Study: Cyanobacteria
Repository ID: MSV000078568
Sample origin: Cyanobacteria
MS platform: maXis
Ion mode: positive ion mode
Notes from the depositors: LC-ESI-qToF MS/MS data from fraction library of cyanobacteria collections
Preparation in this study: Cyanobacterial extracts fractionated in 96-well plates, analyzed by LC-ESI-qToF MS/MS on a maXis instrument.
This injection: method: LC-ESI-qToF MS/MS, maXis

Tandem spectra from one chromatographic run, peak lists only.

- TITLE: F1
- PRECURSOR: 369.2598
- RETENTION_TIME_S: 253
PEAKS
(369.259,10000)
(295.185,3198)
(367.190,1676)
(351.252,1353)
(98.032,1127)
(113.017,1127)
(296.192,1099)
(352.239,930)
(355.051,775)
(230.972,760)
(254.190,760)
(268.277,718)
(283.189,718)
(294.785,718)

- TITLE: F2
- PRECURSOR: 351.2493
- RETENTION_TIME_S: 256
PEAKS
(351.249,10000)
(349.187,2871)
(331.138,1008)
(155.065,855)
(261.224,840)
(187.023,825)
(151.093,794)
(129.987,779)
(313.177,779)
(225.222,733)
(121.105,718)
(230.074,718)
(161.055,703)
(232.945,703)

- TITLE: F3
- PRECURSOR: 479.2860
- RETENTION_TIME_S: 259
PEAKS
(479.287,10000)
(175.017,1327)
(167.107,1140)
(360.173,1121)
(200.076,1066)
(382.725,1066)
(343.201,972)
(165.055,897)
(213.154,878)
(296.904,878)
(381.908,878)
(164.031,841)
(344.218,822)
(162.973,804)

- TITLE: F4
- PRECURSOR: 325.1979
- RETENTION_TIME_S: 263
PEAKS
(325.199,10000)
(127.034,279)
(199.169,239)
(188.116,166)
(277.194,142)
(109.101,137)
(283.124,134)
(201.094,132)
(307.176,132)
(323.257,132)
(264.927,124)
(247.118,118)
(240.163,115)
(307.298,115)

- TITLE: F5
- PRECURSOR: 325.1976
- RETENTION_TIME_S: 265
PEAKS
(325.199,10000)
(199.171,264)
(111.115,227)
(120.856,166)
(155.132,163)
(132.854,157)
(89.889,140)
(194.841,135)
(222.138,135)
(323.109,132)
(147.034,129)
(231.108,129)
(276.237,129)
(321.034,126)

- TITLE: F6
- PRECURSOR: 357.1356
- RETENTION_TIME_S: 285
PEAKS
(355.136,10000)
(357.137,2510)
(355.279,2438)
(143.080,1075)
(307.164,1027)
(279.195,848)
(160.089,753)
(105.071,729)
(220.938,609)
(107.084,597)
(158.116,585)
(280.161,573)
(227.063,562)
(143.019,538)

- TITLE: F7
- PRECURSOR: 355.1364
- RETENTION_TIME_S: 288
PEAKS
(355.137,10000)
(307.170,465)
(353.312,182)
(305.191,171)
(279.198,168)
(263.920,152)
(325.185,144)
(305.748,142)
(252.766,139)
(287.147,139)
(297.099,136)
(197.089,126)
(95.046,123)
(264.244,123)

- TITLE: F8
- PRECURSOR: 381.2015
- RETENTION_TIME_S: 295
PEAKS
(381.205,10000)
(365.341,1204)
(305.137,786)
(329.318,639)
(159.079,607)
(101.006,576)
(142.087,555)
(151.076,555)
(247.241,555)
(319.190,534)
(183.057,524)
(279.096,513)
(324.331,513)
(151.035,503)

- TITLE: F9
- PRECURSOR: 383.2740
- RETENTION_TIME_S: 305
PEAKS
(383.279,10000)
(381.257,2234)
(351.249,1591)
(381.291,1438)
(281.205,1404)
(381.203,1133)
(366.267,1100)
(157.102,999)
(231.132,931)
(302.998,931)
(374.192,931)
(271.127,914)
(237.156,880)
(113.021,846)

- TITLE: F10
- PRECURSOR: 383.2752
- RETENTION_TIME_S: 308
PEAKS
(383.276,10000)
(365.267,1128)
(351.254,884)
(325.229,844)
(334.165,823)
(236.204,782)
(309.236,660)
(227.125,630)
(352.257,600)
(381.202,579)
(113.017,569)
(349.043,529)
(363.251,529)
(241.139,518)

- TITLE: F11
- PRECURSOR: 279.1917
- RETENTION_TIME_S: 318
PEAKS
(279.194,10000)
(245.224,925)
(141.128,595)
(222.097,574)
(130.123,563)
(248.064,563)
(142.127,553)
(180.170,553)
(263.132,542)
(149.128,531)
(189.127,521)
(213.945,521)
(251.919,521)
(137.132,500)

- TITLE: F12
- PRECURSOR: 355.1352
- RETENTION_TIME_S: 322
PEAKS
(355.138,10000)
(279.194,8281)
(280.196,1307)
(313.164,835)
(353.224,795)
(353.264,785)
(226.790,634)
(183.021,583)
(230.090,583)
(274.137,573)
(123.952,563)
(279.105,543)
(196.174,533)
(272.870,533)

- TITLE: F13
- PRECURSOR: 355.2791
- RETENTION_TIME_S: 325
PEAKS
(355.281,10000)
(279.191,5728)
(353.198,1880)
(199.072,1660)
(280.197,1405)
(299.153,1405)
(309.172,1332)
(255.131,1223)
(101.046,1132)
(295.189,967)
(317.177,949)
(326.219,931)
(336.090,931)
(311.185,912)

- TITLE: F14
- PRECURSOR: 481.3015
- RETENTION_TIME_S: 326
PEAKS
(481.302,10000)
(345.209,1681)
(189.135,847)
(343.196,797)
(109.104,685)
(260.893,685)
(319.115,673)
(195.136,660)
(253.165,660)
(479.254,660)
(119.084,648)
(177.093,598)
(240.111,585)
(309.186,585)

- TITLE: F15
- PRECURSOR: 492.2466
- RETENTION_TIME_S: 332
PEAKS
(492.248,10000)
(473.277,383)
(288.918,292)
(357.677,272)
(490.263,267)
(332.939,262)
(179.068,257)
(352.164,257)
(398.994,252)
(469.716,252)
(178.088,247)
(233.030,247)
(253.168,242)
(281.178,242)

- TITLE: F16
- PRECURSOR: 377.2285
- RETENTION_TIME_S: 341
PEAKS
(377.229,10000)
(151.074,749)
(99.989,722)
(216.096,655)
(322.116,655)
(174.933,641)
(182.121,641)
(307.219,641)
(355.134,641)
(146.108,628)
(203.108,628)
(253.159,628)
(294.256,628)
(335.133,602)

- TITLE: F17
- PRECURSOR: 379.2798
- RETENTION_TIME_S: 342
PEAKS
(377.230,10000)
(379.282,5806)
(161.133,729)
(207.107,691)
(197.853,641)
(237.122,603)
(276.883,591)
(361.160,591)
(217.051,565)
(293.181,565)
(346.326,553)
(171.121,528)
(239.134,528)
(327.262,528)

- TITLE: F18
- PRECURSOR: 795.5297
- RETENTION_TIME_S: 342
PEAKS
(421.233,10000)
(422.234,2708)
(321.143,1609)
(397.292,1266)
(398.277,613)
(421.304,533)
(423.244,486)
(208.108,422)
(661.062,414)
(445.220,406)
(610.660,398)
(395.273,390)
(146.983,382)
(474.282,382)

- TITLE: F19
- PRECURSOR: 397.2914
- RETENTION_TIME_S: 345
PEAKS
(397.293,10000)
(295.187,3306)
(323.219,1164)
(379.281,695)
(283.186,617)
(254.185,519)
(296.190,419)
(380.289,359)
(253.176,282)
(225.146,277)
(324.220,274)
(98.032,267)
(113.022,251)
(297.198,226)

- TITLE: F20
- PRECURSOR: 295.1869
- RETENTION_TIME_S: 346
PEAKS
(295.187,10000)
(293.209,1571)
(160.133,1182)
(251.201,876)
(149.136,848)
(194.899,834)
(161.139,793)
(219.132,737)
(219.099,709)
(233.039,709)
(293.238,709)
(252.150,695)
(241.196,668)
(209.117,654)

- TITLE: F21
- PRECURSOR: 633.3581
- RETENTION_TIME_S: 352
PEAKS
(633.361,10000)
(480.444,1367)
(484.128,1345)
(314.133,1215)
(397.216,1171)
(586.283,1171)
(214.140,1085)
(223.124,1085)
(365.207,1041)
(122.104,998)
(453.336,976)
(508.850,976)
(619.208,976)
(488.201,955)

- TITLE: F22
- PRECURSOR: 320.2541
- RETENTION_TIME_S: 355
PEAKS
(320.255,10000)
(240.159,1287)
(295.038,1140)
(245.133,1103)
(195.105,1085)
(298.068,1030)
(167.107,974)
(258.152,956)
(133.098,901)
(161.136,901)
(190.935,845)
(303.237,845)
(186.088,827)
(171.111,809)

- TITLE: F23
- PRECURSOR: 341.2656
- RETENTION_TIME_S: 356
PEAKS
(341.267,10000)
(339.249,649)
(331.205,214)
(77.886,195)
(72.053,182)
(235.125,172)
(239.149,172)
(133.086,156)
(99.077,146)
(319.172,146)
(262.906,140)
(163.074,136)
(173.132,136)
(179.175,136)

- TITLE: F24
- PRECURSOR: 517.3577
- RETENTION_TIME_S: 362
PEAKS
(517.362,10000)
(404.276,3560)
(515.298,1271)
(443.307,1068)
(232.132,966)
(405.274,949)
(440.203,949)
(418.313,831)
(441.315,831)
(292.024,814)
(487.295,814)
(293.222,797)
(195.127,779)
(49.075,763)

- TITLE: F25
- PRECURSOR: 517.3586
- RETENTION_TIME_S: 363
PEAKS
(517.360,10000)
(404.277,4460)
(405.281,1543)
(406.283,364)
(278.203,351)
(290.166,228)
(404.339,228)
(505.438,228)
(493.301,216)
(381.076,207)
(167.068,203)
(331.190,203)
(446.859,203)
(450.789,203)

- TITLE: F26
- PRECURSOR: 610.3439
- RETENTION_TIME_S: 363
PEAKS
(610.345,10000)
(340.185,1630)
(322.176,1321)
(323.186,997)
(293.144,941)
(271.104,759)
(271.150,717)
(311.149,674)
(469.159,674)
(544.846,674)
(312.164,660)
(157.084,632)
(259.125,632)
(294.133,618)

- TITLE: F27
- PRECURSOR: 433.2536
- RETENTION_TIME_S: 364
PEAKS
(433.254,10000)
(235.095,4336)
(236.097,1399)
(177.130,757)
(170.942,619)
(128.956,562)
(152.120,562)
(283.207,562)
(431.356,551)
(238.083,539)
(284.126,539)
(225.165,528)
(158.958,516)
(225.070,516)

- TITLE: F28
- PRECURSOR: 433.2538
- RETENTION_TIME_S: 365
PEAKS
(433.256,10000)
(235.093,3481)
(236.098,599)
(226.956,527)
(430.201,316)
(308.000,310)
(352.203,299)
(367.378,283)
(160.921,277)
(309.105,277)
(107.088,272)
(237.116,266)
(305.177,266)
(370.114,266)

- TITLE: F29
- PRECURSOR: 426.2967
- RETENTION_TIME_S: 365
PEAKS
(426.296,10000)
(406.186,1047)
(62.979,969)
(241.194,948)
(368.241,909)
(424.146,909)
(128.061,889)
(383.152,889)
(323.965,870)
(105.067,850)
(153.094,850)
(239.146,850)
(307.215,850)
(324.327,850)

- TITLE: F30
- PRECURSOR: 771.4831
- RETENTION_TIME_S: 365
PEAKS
(771.485,10000)
(768.368,1250)
(111.081,1057)
(136.990,1003)
(149.099,1003)
(503.333,986)
(525.254,933)
(204.074,916)
(398.299,880)
(507.234,880)
(375.706,862)
(408.219,845)
(767.532,810)
(769.374,792)

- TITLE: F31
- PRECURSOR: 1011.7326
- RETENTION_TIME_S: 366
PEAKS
(517.361,10000)
(518.362,3669)
(404.279,1332)
(519.365,971)
(284.173,447)
(399.901,430)
(255.066,421)
(311.117,412)
(317.177,395)
(667.351,395)
(349.221,387)
(442.314,387)
(405.280,361)
(522.589,361)

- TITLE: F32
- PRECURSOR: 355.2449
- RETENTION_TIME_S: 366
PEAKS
(355.246,10000)
(353.266,2576)

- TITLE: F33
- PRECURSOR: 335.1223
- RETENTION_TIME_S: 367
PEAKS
(227.200,10000)
(228.204,1207)
(335.123,1142)
(314.157,437)
(183.178,421)
(171.087,413)
(192.106,397)
(301.133,397)
(151.100,389)
(197.028,389)
(258.046,381)
(312.146,381)
(333.116,381)
(95.087,373)

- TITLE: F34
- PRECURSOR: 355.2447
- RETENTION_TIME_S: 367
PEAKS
(355.247,10000)
(353.267,2830)

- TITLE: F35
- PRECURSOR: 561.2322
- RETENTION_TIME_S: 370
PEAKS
(561.233,10000)
(205.120,4094)
(339.108,1400)
(225.040,1202)
(359.187,925)
(245.116,872)
(515.316,859)
(181.024,753)
(159.088,726)
(303.133,687)
(350.799,674)
(536.497,674)
(331.108,660)
(265.095,648)

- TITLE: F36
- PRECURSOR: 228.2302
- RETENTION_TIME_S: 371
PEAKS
(228.231,10000)
(182.188,837)
(226.098,837)
(182.123,790)
(217.056,774)
(143.998,727)
(164.110,727)
(121.101,711)
(163.942,711)
(194.136,711)
(179.978,695)
(184.987,679)
(173.116,663)
(194.977,663)

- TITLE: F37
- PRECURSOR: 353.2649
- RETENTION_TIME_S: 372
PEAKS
(353.267,10000)
(302.724,78)
(311.148,72)
(319.161,70)
(121.064,68)
(168.952,67)
(313.170,67)
(151.091,65)
(228.062,65)
(237.220,65)
(98.054,63)
(278.239,63)
(144.881,61)
(260.980,61)

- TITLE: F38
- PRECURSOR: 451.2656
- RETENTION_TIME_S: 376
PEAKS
(451.266,10000)
(191.105,1274)
(449.288,850)
(193.089,837)
(422.001,731)
(443.756,690)
(287.059,664)
(200.118,637)
(226.125,637)
(395.195,637)
(353.242,624)
(353.199,598)
(389.672,584)
(393.227,584)

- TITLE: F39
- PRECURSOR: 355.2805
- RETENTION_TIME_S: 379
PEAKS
(355.282,10000)
(353.266,7285)
(227.126,115)
(121.063,94)
(304.785,93)
(326.179,91)
(134.069,88)
(275.788,88)
(280.121,88)
(331.195,88)
(239.217,87)
(91.057,84)
(353.182,84)
(208.160,76)

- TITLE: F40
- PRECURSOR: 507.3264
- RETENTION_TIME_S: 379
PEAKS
(507.328,10000)
(421.212,918)
(504.374,691)
(498.145,670)
(329.166,637)
(422.219,605)
(381.177,583)
(363.797,572)
(504.298,562)
(288.149,540)
(429.260,529)
(469.776,529)
(404.199,518)
(315.153,497)

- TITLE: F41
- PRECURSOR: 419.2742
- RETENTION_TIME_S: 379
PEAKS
(419.277,10000)
(348.693,974)
(380.765,848)
(172.130,801)
(203.102,801)
(354.268,769)
(416.260,769)
(388.282,754)
(335.165,738)
(113.055,722)
(221.228,722)
(251.102,722)
(275.180,722)
(111.045,691)

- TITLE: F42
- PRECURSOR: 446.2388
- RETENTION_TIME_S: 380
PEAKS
(446.243,10000)
(195.102,370)
(201.116,315)
(399.285,315)
(443.295,310)
(226.946,305)
(341.201,305)
(429.285,296)
(444.358,296)
(266.146,278)
(367.775,273)
(406.203,269)
(269.077,259)
(373.195,259)

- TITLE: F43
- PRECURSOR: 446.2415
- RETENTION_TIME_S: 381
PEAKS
(446.243,10000)
(133.098,169)
(401.882,169)
(310.159,163)
(444.280,155)
(89.102,152)
(411.745,140)
(188.097,138)
(302.898,138)
(400.264,138)
(137.058,135)
(147.081,135)
(328.307,132)
(274.119,129)

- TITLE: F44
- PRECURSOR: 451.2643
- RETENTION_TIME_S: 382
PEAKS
(448.242,10000)
(449.244,7114)
(451.268,5786)
(449.303,1047)
(373.220,649)
(420.110,601)
(247.212,581)
(274.187,581)
(375.205,562)
(448.405,562)
(145.015,533)
(97.069,494)
(193.110,485)
(168.058,455)

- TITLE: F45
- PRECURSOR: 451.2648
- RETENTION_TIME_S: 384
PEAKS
(451.265,10000)
(448.242,9341)
(449.242,4021)
(191.106,1171)
(373.215,826)
(381.737,826)
(419.764,771)
(240.160,757)
(436.332,717)
(214.079,648)
(266.117,648)
(253.105,620)
(111.112,606)
(313.174,606)

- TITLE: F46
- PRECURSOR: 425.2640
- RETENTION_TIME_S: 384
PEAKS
(392.235,10000)
(169.042,7866)
(168.059,5884)
(170.052,4705)
(394.232,2820)
(171.038,2725)
(393.240,2666)
(151.032,1257)
(422.300,1105)
(295.192,1086)
(257.184,1010)
(158.086,991)
(217.089,972)
(176.080,952)

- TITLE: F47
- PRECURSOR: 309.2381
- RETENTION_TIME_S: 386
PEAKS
(309.240,10000)
(307.217,956)
(273.884,940)
(307.278,875)
(167.105,826)
(234.113,811)
(97.067,794)
(149.020,762)
(231.144,762)
(289.201,762)
(180.994,713)
(223.088,697)
(254.138,681)
(95.085,665)

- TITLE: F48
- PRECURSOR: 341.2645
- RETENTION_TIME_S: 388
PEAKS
(341.267,10000)
(176.982,866)
(180.101,790)
(303.150,790)
(160.129,684)
(288.325,608)
(327.186,608)
(332.220,608)
(339.245,608)
(334.379,593)
(339.288,562)
(84.081,547)
(232.900,532)
(339.214,532)

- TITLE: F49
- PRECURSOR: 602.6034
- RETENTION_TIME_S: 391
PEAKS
(270.315,10000)
(271.320,1776)
(602.602,1503)
(272.322,956)
(600.356,942)
(201.811,792)
(502.285,738)
(163.136,683)
(287.298,683)
(288.122,683)
(332.235,683)
(510.804,642)
(235.874,629)
(319.158,587)

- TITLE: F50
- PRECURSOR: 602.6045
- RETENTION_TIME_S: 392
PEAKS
(270.316,10000)
(271.318,3279)
(602.609,1465)
(272.324,960)
(355.280,834)
(333.299,592)
(381.309,495)
(447.255,485)
(317.113,475)
(517.013,475)
(600.810,475)
(288.933,466)
(332.239,466)
(303.140,456)

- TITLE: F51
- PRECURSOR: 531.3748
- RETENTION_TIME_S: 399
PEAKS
(531.375,10000)
(404.278,8008)
(405.279,3230)
(276.232,904)
(406.274,729)
(305.163,498)
(278.207,480)
(190.100,461)
(221.134,452)
(415.817,452)
(529.820,443)
(195.118,434)
(327.924,434)
(514.359,434)

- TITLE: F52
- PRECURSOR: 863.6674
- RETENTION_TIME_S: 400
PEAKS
(531.377,10000)
(532.377,4294)
(355.280,2993)
(404.276,1823)
(533.380,1151)
(405.280,1109)
(356.284,649)
(256.087,494)
(235.131,473)
(111.081,452)
(181.082,396)
(861.552,360)
(458.243,353)
(400.315,346)

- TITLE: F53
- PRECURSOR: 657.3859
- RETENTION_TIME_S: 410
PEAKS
(371.174,10000)
(389.184,4502)
(372.176,2993)
(215.059,2681)
(325.169,2554)
(657.390,2529)
(111.116,1113)
(233.065,1021)
(283.120,995)
(390.188,986)
(343.175,978)
(326.168,944)
(173.007,902)
(355.275,801)

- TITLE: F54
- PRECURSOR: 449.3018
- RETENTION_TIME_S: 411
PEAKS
(306.195,10000)
(306.696,5537)
(325.168,3235)
(413.219,3154)
(215.059,2725)
(262.169,2634)
(315.200,1843)
(111.117,1549)
(307.197,1405)
(343.179,1311)
(127.006,1274)
(271.174,1205)
(431.230,1093)
(233.069,713)

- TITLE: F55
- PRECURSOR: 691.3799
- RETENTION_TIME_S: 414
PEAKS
(355.282,10000)
(691.378,4128)
(356.284,2795)
(357.287,1283)
(358.285,688)
(226.955,626)
(419.242,563)
(356.326,532)
(393.200,511)
(418.285,511)
(689.543,511)
(592.399,459)
(623.484,459)
(495.233,448)

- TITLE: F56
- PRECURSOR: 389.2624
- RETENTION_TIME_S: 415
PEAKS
(309.204,10000)
(389.267,2410)
(374.303,2316)
(310.207,2050)
(151.096,1487)
(333.297,1033)
(149.036,970)
(311.213,955)
(105.075,908)
(351.266,829)
(196.921,798)
(116.969,782)
(305.153,751)
(387.142,751)

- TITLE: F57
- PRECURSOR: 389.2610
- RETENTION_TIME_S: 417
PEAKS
(309.203,10000)
(310.207,3511)
(311.208,1968)
(333.302,1595)
(151.098,1508)
(389.265,1259)
(303.355,1064)
(310.242,1011)
(311.275,993)
(329.242,993)
(109.103,940)
(268.160,886)
(366.676,886)
(350.166,833)

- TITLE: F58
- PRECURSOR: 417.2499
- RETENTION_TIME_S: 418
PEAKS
(417.251,10000)
(415.279,3340)
(389.264,2439)
(239.167,2365)
(257.176,1989)
(371.255,1464)
(277.211,1313)
(151.090,1163)
(277.075,994)
(399.380,975)
(158.966,957)
(249.087,957)
(163.148,919)
(228.186,900)

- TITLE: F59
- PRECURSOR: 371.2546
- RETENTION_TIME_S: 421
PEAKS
(371.255,10000)
(369.296,6704)
(352.290,423)
(204.947,277)
(271.206,272)
(343.258,272)
(133.088,262)
(143.979,262)
(271.180,262)
(215.146,257)
(134.089,251)
(369.376,241)
(325.281,236)
(268.750,231)

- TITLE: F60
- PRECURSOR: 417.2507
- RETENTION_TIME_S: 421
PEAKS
(417.249,10000)
(415.278,4846)
(239.168,4497)
(371.251,2649)
(164.106,2074)
(414.295,1725)
(301.206,1622)
(389.260,1478)
(162.090,1437)
(283.192,1437)
(372.252,1417)
(257.177,1396)
(371.290,1273)
(217.194,1252)
